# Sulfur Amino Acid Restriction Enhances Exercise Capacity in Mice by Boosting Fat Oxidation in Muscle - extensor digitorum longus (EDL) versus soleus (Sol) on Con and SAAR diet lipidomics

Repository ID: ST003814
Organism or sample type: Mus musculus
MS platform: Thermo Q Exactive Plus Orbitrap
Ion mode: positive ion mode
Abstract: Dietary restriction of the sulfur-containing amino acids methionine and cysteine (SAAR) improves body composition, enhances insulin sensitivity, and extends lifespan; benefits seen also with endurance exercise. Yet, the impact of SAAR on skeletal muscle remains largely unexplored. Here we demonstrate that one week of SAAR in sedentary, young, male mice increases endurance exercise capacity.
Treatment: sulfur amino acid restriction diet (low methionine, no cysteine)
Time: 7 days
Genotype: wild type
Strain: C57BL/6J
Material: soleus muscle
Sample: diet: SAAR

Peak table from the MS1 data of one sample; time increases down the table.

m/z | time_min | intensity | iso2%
684.379 | 6.37 | 1.3e6 | -
700.411 | 6.37 | 1.3e6 | -
594.312 | 6.37 | 1.2e6 | -
878.458 | 6.37 | 8.2e5 | -
786.447 | 6.39 | 1.1e6 | -
668.348 | 6.39 | 9.7e5 | -
746.380 | 6.39 | 5.3e5 | -
638.374 | 6.42 | 2.8e6 | -
638.338 | 6.42 | 2.4e6 | -
737.355 | 6.42 | 1.9e6 | -
578.317 | 6.42 | 1.9e6 | -
756.437 | 6.42 | 1.8e6 | -
804.421 | 6.42 | 1.8e6 | -
712.410 | 6.42 | 1.7e6 | -
341.231 | 6.42 | 1.7e6 | -
580.296 | 6.42 | 1.2e6 | -
700.374 | 6.42 | 1.1e6 | -
520.275 | 6.42 | 1.1e6 | -
790.442 | 6.42 | 9.2e5 | -
660.379 | 6.42 | 9.0e5 | -
811.392 | 6.42 | 8.7e5 | -
529.261 | 6.42 | 8.6e5 | -
293.138 | 6.42 | 8.2e5 | -
659.324 | 6.42 | 8.0e5 | -
565.305 | 6.42 | 7.5e5 | -
650.337 | 6.42 | 7.3e5 | -
858.468 | 6.42 | 7.2e5 | -
860.484 | 6.42 | 6.6e5 | -
774.448 | 6.42 | 6.6e5 | -
724.374 | 6.42 | 6.5e5 | -
713.378 | 6.42 | 5.9e5 | -
663.319 | 6.44 | 3.4e6 | -
253.179 | 6.44 | 2.4e6 | -
586.343 | 6.44 | 2.4e6 | -
626.374 | 6.44 | 1.9e6 | -
420.222 | 6.44 | 1.7e6 | -
567.312 | 6.44 | 1.5e6 | -
452.284 | 6.44 | 1.1e6 | -
670.400 | 6.44 | 1.1e6 | -
620.327 | 6.44 | 1.0e6 | -
696.416 | 6.44 | 1.0e6 | -
672.343 | 6.44 | 1.0e6 | -
414.248 | 6.44 | 9.9e5 | -
604.353 | 6.44 | 9.5e5 | -
517.262 | 6.44 | 8.8e5 | -
708.379 | 6.44 | 8.6e5 | -
654.333 | 6.44 | 8.4e5 | -
585.288 | 6.44 | 8.4e5 | -
684.416 | 6.44 | 8.4e5 | -
680.421 | 6.44 | 7.9e5 | -
587.303 | 6.44 | 7.6e5 | -
758.416 | 6.44 | 7.5e5 | -
602.353 | 6.44 | 7.2e5 | -
627.297 | 6.44 | 7.0e5 | -
654.405 | 6.44 | 7.0e5 | -
411.237 | 6.44 | 6.4e5 | -
540.337 | 6.44 | 6.3e5 | -
717.365 | 6.44 | 6.2e5 | -
728.370 | 6.44 | 6.2e5 | -
576.300 | 6.44 | 6.1e5 | -
589.320 | 6.44 | 6.1e5 | -
662.410 | 6.44 | 5.9e5 | -
615.298 | 6.44 | 5.8e5 | -
596.364 | 6.46 | 3.1e6 | -
267.158 | 6.46 | 2.6e6 | -
612.358 | 6.46 | 2.5e6 | -
666.405 | 6.46 | 2.1e6 | -
530.316 | 6.46 | 1.8e6 | -
626.337 | 6.46 | 1.7e6 | -
640.389 | 6.46 | 1.6e6 | -
610.379 | 6.46 | 1.3e6 | -
547.214 | 6.46 | 1.3e6 | -
686.395 | 6.46 | 1.2e6 | -
616.353 | 6.46 | 1.1e6 | -
652.317 | 6.46 | 7.8e5 | -
397.221 | 6.46 | 7.6e5 | -
498.342 | 6.46 | 7.3e5 | -
415.232 | 6.46 | 6.9e5 | -
770.452 | 6.46 | 6.8e5 | -
570.348 | 6.46 | 6.2e5 | -
564.337 | 6.48 | 3.1e6 | -
344.242 | 6.48 | 2.0e6 | -
610.342 | 6.48 | 2.0e6 | -
504.280 | 6.48 | 1.7e6 | -
636.358 | 6.48 | 1.7e6 | -
598.307 | 6.48 | 1.5e6 | -
784.432 | 6.48 | 1.3e6 | -
580.368 | 6.48 | 1.3e6 | -
721.361 | 6.48 | 1.2e6 | -
506.259 | 6.48 | 1.1e6 | -
740.442 | 6.48 | 1.1e6 | -
495.299 | 6.48 | 1.0e6 | -
661.303 | 6.48 | 9.9e5 | -
650.410 | 6.48 | 9.6e5 | -
451.274 | 6.48 | 9.0e5 | -
425.214 | 6.48 | 8.9e5 | -
782.416 | 6.48 | 6.9e5 | -
400.232 | 6.48 | 6.9e5 | -
714.426 | 6.48 | 6.7e5 | -
710.358 | 6.48 | 5.4e5 | -
814.479 | 6.48 | 5.3e5 | -
552.301 | 6.51 | 2.3e6 | -
542.316 | 6.51 | 2.2e6 | -
376.211 | 6.51 | 1.6e6 | -
710.395 | 6.51 | 1.5e6 | -
380.227 | 6.51 | 1.1e6 | -
400.305 | 6.51 | 1.0e6 | -
384.274 | 6.51 | 9.0e5 | -
766.421 | 6.51 | 8.2e5 | -
594.384 | 6.51 | 7.5e5 | -
643.328 | 6.51 | 6.4e5 | -
566.353 | 6.53 | 2.7e6 | -
255.158 | 6.53 | 2.3e6 | -
327.216 | 6.53 | 1.3e6 | -
378.248 | 6.53 | 1.2e6 | -
867.418 | 6.53 | 8.4e5 | -
592.368 | 6.55 | 3.4e6 | -
936.500 | 6.55 | 2.1e6 | -
342.263 | 6.55 | 2.1e6 | -
552.337 | 6.55 | 2.0e6 | -
647.324 | 6.55 | 1.8e6 | -
493.275 | 6.55 | 1.8e6 | -
624.394 | 6.55 | 8.7e5 | -
443.225 | 6.55 | 8.5e5 | -
466.300 | 6.55 | 8.5e5 | -
588.374 | 6.55 | 8.3e5 | -
573.288 | 6.58 | 2.0e6 | -
536.342 | 6.58 | 1.7e6 | -
743.308 | 6.58 | 1.6e6 | -
473.178 | 6.58 | 1.5e6 | -
571.272 | 6.58 | 1.4e6 | -
631.329 | 6.58 | 1.1e6 | -
328.211 | 6.58 | 1.1e6 | -
520.348 | 6.58 | 1.0e6 | -
399.237 | 6.58 | 8.6e5 | -
513.230 | 6.58 | 8.0e5 | -
701.334 | 6.58 | 7.4e5 | -
330.227 | 6.58 | 7.2e5 | -
410.289 | 6.58 | 5.9e5 | -
738.353 | 6.60 | 2.5e6 | -
367.172 | 6.60 | 2.4e6 | -
382.242 | 6.60 | 2.4e6 | -
499.251 | 6.60 | 2.3e6 | -
446.274 | 6.60 | 2.1e6 | -
424.305 | 6.60 | 1.9e6 | -
920.505 | 6.60 | 1.5e6 | -
345.190 | 6.60 | 1.3e6 | -
550.358 | 6.60 | 1.3e6 | -
830.474 | 6.60 | 1.2e6 | -
560.342 | 6.60 | 1.2e6 | -
441.247 | 6.60 | 1.1e6 | -
515.284 | 6.60 | 1.1e6 | -
557.292 | 6.60 | 1.0e6 | -
401.216 | 6.60 | 9.7e5 | -
450.321 | 6.60 | 9.1e5 | -
568.296 | 6.60 | 8.9e5 | -
496.311 | 6.60 | 7.5e5 | -
798.448 | 6.60 | 7.5e5 | -
416.227 | 6.60 | 7.1e5 | -
560.306 | 6.60 | 7.0e5 | -
518.332 | 6.62 | 3.4e6 | -
478.264 | 6.62 | 3.1e6 | -
441.209 | 6.62 | 2.9e6 | -
564.301 | 6.62 | 2.6e6 | -
536.306 | 6.62 | 2.5e6 | -
364.232 | 6.62 | 2.1e6 | -
524.270 | 6.62 | 2.1e6 | -
548.343 | 6.62 | 1.9e6 | -
520.311 | 6.62 | 1.9e6 | -
275.164 | 6.62 | 1.9e6 | -
293.174 | 6.62 | 1.8e6 | -
474.269 | 6.62 | 1.8e6 | -
472.290 | 6.62 | 1.5e6 | -
396.274 | 6.62 | 1.5e6 | -
576.374 | 6.62 | 1.5e6 | -
404.227 | 6.62 | 1.4e6 | -
546.327 | 6.62 | 1.4e6 | -
793.382 | 6.62 | 1.3e6 | -
342.227 | 6.62 | 1.3e6 | -
518.296 | 6.62 | 1.2e6 | -
502.300 | 6.62 | 1.1e6 | -
398.289 | 6.62 | 1.1e6 | -
634.343 | 6.62 | 1.1e6 | -
367.211 | 6.62 | 9.8e5 | -
490.337 | 6.62 | 9.6e5 | -
444.259 | 6.62 | 9.5e5 | -
692.384 | 6.62 | 8.4e5 | -
493.319 | 6.62 | 8.2e5 | -
860.448 | 6.62 | 7.9e5 | -
319.190 | 6.62 | 7.8e5 | -
438.321 | 6.62 | 7.7e5 | -
372.237 | 6.62 | 7.5e5 | -
757.440 | 6.62 | 7.3e5 | -
344.206 | 6.62 | 7.3e5 | -
761.392 | 6.62 | 7.1e5 | -
842.473 | 6.62 | 7.0e5 | -
279.159 | 6.62 | 7.0e5 | -
383.205 | 6.62 | 6.9e5 | -
618.384 | 6.62 | 6.5e5 | -
544.311 | 6.62 | 6.3e5 | -
265.143 | 6.62 | 6.2e5 | -
476.249 | 6.62 | 6.0e5 | -
611.303 | 6.62 | 5.8e5 | -
325.200 | 6.65 | 3.4e6 | -
548.306 | 6.65 | 2.7e6 | -
846.468 | 6.65 | 2.6e6 | -
432.295 | 6.65 | 2.4e6 | -
696.379 | 6.65 | 2.3e6 | -
719.345 | 6.65 | 2.1e6 | -
430.243 | 6.65 | 2.0e6 | -
462.305 | 6.65 | 1.9e6 | -
369.227 | 6.65 | 1.9e6 | -
562.322 | 6.65 | 1.8e6 | -
307.190 | 6.65 | 1.8e6 | -
488.285 | 6.65 | 1.8e6 | -
620.363 | 6.65 | 1.6e6 | -
534.290 | 6.65 | 1.5e6 | -
678.369 | 6.65 | 1.4e6 | -
304.211 | 6.65 | 1.4e6 | -
327.180 | 6.65 | 1.3e6 | -
281.174 | 6.65 | 1.3e6 | -
486.305 | 6.65 | 1.2e6 | -
777.387 | 6.65 | 1.1e6 | -
339.216 | 6.65 | 1.0e6 | -
497.235 | 6.65 | 1.0e6 | -
337.200 | 6.65 | 1.0e6 | -
349.200 | 6.65 | 9.8e5 | -
440.300 | 6.65 | 9.6e5 | -
738.390 | 6.65 | 8.6e5 | -
460.253 | 6.65 | 8.3e5 | -
530.295 | 6.65 | 7.9e5 | -
851.423 | 6.65 | 6.8e5 | -
257.153 | 6.65 | 6.7e5 | -
904.510 | 6.65 | 6.7e5 | -
439.230 | 6.65 | 6.5e5 | -
420.295 | 6.65 | 5.9e5 | -
558.420 | 6.65 | 5.6e5 | -
622.343 | 6.67 | 2.7e6 | -
358.222 | 6.67 | 1.5e6 | -
786.411 | 6.67 | 1.3e6 | -
321.206 | 6.67 | 1.2e6 | -
494.259 | 6.67 | 1.1e6 | -
588.337 | 6.67 | 8.2e5 | -
546.290 | 6.67 | 7.7e5 | -
428.264 | 6.67 | 7.0e5 | -
514.300 | 6.67 | 6.6e5 | -
376.232 | 6.69 | 3.1e6 | -
478.300 | 6.69 | 2.2e6 | -
488.321 | 6.69 | 2.2e6 | -
458.274 | 6.69 | 2.0e6 | -
309.169 | 6.69 | 2.0e6 | -
289.292 | 6.69 | 2.0e6 | -
490.264 | 6.69 | 1.9e6 | -
504.316 | 6.69 | 1.9e6 | -
351.216 | 6.69 | 1.9e6 | -
516.316 | 6.69 | 1.8e6 | -
712.374 | 6.69 | 1.8e6 | -
430.279 | 6.69 | 1.7e6 | -
251.200 | 6.69 | 1.7e6 | -
629.313 | 6.69 | 1.7e6 | -
311.221 | 6.69 | 1.6e6 | -
374.217 | 6.69 | 1.6e6 | -
446.311 | 6.69 | 1.6e6 | -
502.337 | 6.69 | 1.6e6 | -
578.353 | 6.69 | 1.6e6 | -
500.321 | 6.69 | 1.6e6 | -
514.337 | 6.69 | 1.5e6 | -
442.279 | 6.69 | 1.5e6 | -
752.405 | 6.69 | 1.4e6 | -
385.221 | 6.69 | 1.4e6 | -
309.206 | 6.69 | 1.3e6 | -
562.358 | 6.69 | 1.3e6 | -
370.258 | 6.69 | 1.2e6 | -
555.277 | 6.69 | 1.2e6 | -
383.242 | 6.69 | 1.2e6 | -
842.437 | 6.69 | 1.2e6 | -
291.195 | 6.69 | 1.2e6 | -
736.411 | 6.69 | 1.1e6 | -
604.332 | 6.69 | 1.1e6 | -
768.437 | 6.69 | 1.0e6 | -
326.196 | 6.69 | 1.0e6 | -
687.355 | 6.69 | 1.0e6 | -
830.438 | 6.69 | 9.9e5 | -
587.267 | 6.69 | 9.8e5 | -
613.318 | 6.69 | 9.6e5 | -
392.263 | 6.69 | 9.5e5 | -
483.256 | 6.69 | 9.4e5 | -
918.490 | 6.69 | 9.3e5 | -
381.226 | 6.69 | 9.2e5 | -
446.238 | 6.69 | 8.9e5 | -
481.240 | 6.69 | 8.2e5 | -
465.245 | 6.69 | 8.1e5 | -
426.284 | 6.69 | 8.0e5 | -
358.258 | 6.69 | 7.9e5 | -
398.253 | 6.69 | 7.7e5 | -
452.284 | 6.69 | 7.6e5 | -
706.400 | 6.69 | 7.6e5 | -
648.358 | 6.69 | 7.0e5 | -
305.174 | 6.69 | 7.0e5 | -
572.342 | 6.69 | 7.0e5 | -
499.289 | 6.69 | 6.6e5 | -
796.432 | 6.69 | 6.4e5 | -
384.237 | 6.69 | 6.3e5 | -
840.458 | 6.69 | 6.0e5 | -
833.413 | 6.69 | 5.9e5 | -
706.327 | 6.72 | 3.3e6 | -
606.348 | 6.72 | 2.7e6 | -
442.316 | 6.72 | 2.6e6 | -
462.269 | 6.72 | 2.5e6 | -
414.284 | 6.72 | 2.5e6 | -
680.384 | 6.72 | 2.3e6 | -
711.282 | 6.72 | 2.2e6 | -
416.300 | 6.72 | 2.2e6 | -
645.308 | 6.72 | 2.1e6 | -
532.311 | 6.72 | 2.0e6 | -
590.353 | 6.72 | 1.7e6 | -
428.300 | 6.72 | 1.7e6 | -
664.390 | 6.72 | 1.7e6 | -
668.385 | 6.72 | 1.6e6 | -
844.453 | 6.72 | 1.4e6 | -
703.350 | 6.72 | 1.4e6 | -
592.332 | 6.72 | 1.4e6 | -
329.174 | 6.72 | 1.4e6 | -
516.353 | 6.72 | 1.4e6 | -
650.374 | 6.72 | 1.4e6 | -
430.316 | 6.72 | 1.3e6 | -
740.406 | 6.72 | 1.3e6 | -
652.390 | 6.72 | 1.3e6 | -
530.332 | 6.72 | 1.2e6 | -
372.274 | 6.72 | 1.2e6 | -
826.443 | 6.72 | 1.2e6 | -
604.369 | 6.72 | 1.1e6 | -
353.232 | 6.72 | 1.1e6 | -
253.143 | 6.72 | 1.1e6 | -
724.411 | 6.72 | 1.1e6 | -
634.379 | 6.72 | 1.0e6 | -
444.331 | 6.72 | 1.0e6 | -
425.252 | 6.72 | 1.0e6 | -
678.405 | 6.72 | 1.0e6 | -
470.347 | 6.72 | 9.8e5 | -
742.421 | 6.72 | 9.6e5 | -
698.359 | 6.72 | 9.5e5 | -
470.311 | 6.72 | 9.4e5 | -
544.348 | 6.72 | 8.4e5 | -
365.232 | 6.72 | 8.4e5 | -
726.426 | 6.72 | 8.4e5 | -
560.379 | 6.72 | 8.2e5 | -
618.347 | 6.72 | 8.2e5 | -
390.211 | 6.72 | 8.2e5 | -
722.395 | 6.72 | 8.0e5 | -
900.479 | 6.72 | 8.0e5 | -
708.416 | 6.72 | 7.6e5 | -
680.421 | 6.72 | 7.5e5 | -
399.141 | 6.72 | 7.5e5 | -
454.316 | 6.72 | 7.3e5 | -
752.442 | 6.72 | 7.1e5 | -
750.426 | 6.72 | 7.1e5 | -
542.368 | 6.72 | 7.1e5 | -
646.379 | 6.72 | 7.1e5 | -
534.363 | 6.72 | 7.1e5 | -
409.219 | 6.72 | 6.8e5 | -
676.390 | 6.72 | 6.8e5 | -
685.340 | 6.72 | 6.5e5 | -
759.377 | 6.72 | 6.5e5 | -
632.363 | 6.72 | 6.5e5 | -
662.411 | 6.72 | 6.1e5 | -
679.373 | 6.72 | 5.7e5 | -
325.237 | 6.74 | 2.6e6 | -
251.127 | 6.74 | 1.6e6 | -
756.400 | 6.74 | 1.4e6 | -
768.400 | 6.74 | 1.2e6 | -
624.322 | 6.74 | 1.1e6 | -
662.374 | 6.74 | 9.9e5 | -
356.279 | 6.74 | 7.7e5 | -
539.282 | 6.74 | 6.9e5 | -
664.353 | 6.74 | 6.5e5 | -
754.421 | 6.76 | 2.0e6 | -
456.295 | 6.76 | 1.6e6 | -
551.326 | 6.76 | 1.5e6 | -
279.195 | 6.76 | 1.5e6 | -
456.331 | 6.76 | 1.5e6 | -
316.248 | 6.76 | 1.4e6 | -
694.400 | 6.76 | 1.3e6 | -
810.448 | 6.76 | 1.1e6 | -
468.331 | 6.76 | 1.0e6 | -
380.226 | 6.76 | 9.4e5 | -
636.395 | 6.76 | 8.7e5 | -
884.485 | 6.76 | 8.4e5 | -
391.208 | 6.76 | 8.1e5 | -
796.468 | 6.76 | 7.9e5 | -
710.432 | 6.76 | 6.6e5 | -
780.437 | 6.76 | 6.2e5 | -
616.405 | 6.76 | 5.7e5 | -
960.537 | 6.76 | 5.2e5 | -
298.237 | 6.78 | 2.6e6 | -
436.269 | 6.78 | 2.2e6 | -
770.416 | 6.78 | 1.9e6 | -
339.252 | 6.78 | 1.8e6 | -
666.369 | 6.78 | 1.5e6 | -
682.364 | 6.78 | 1.5e6 | -
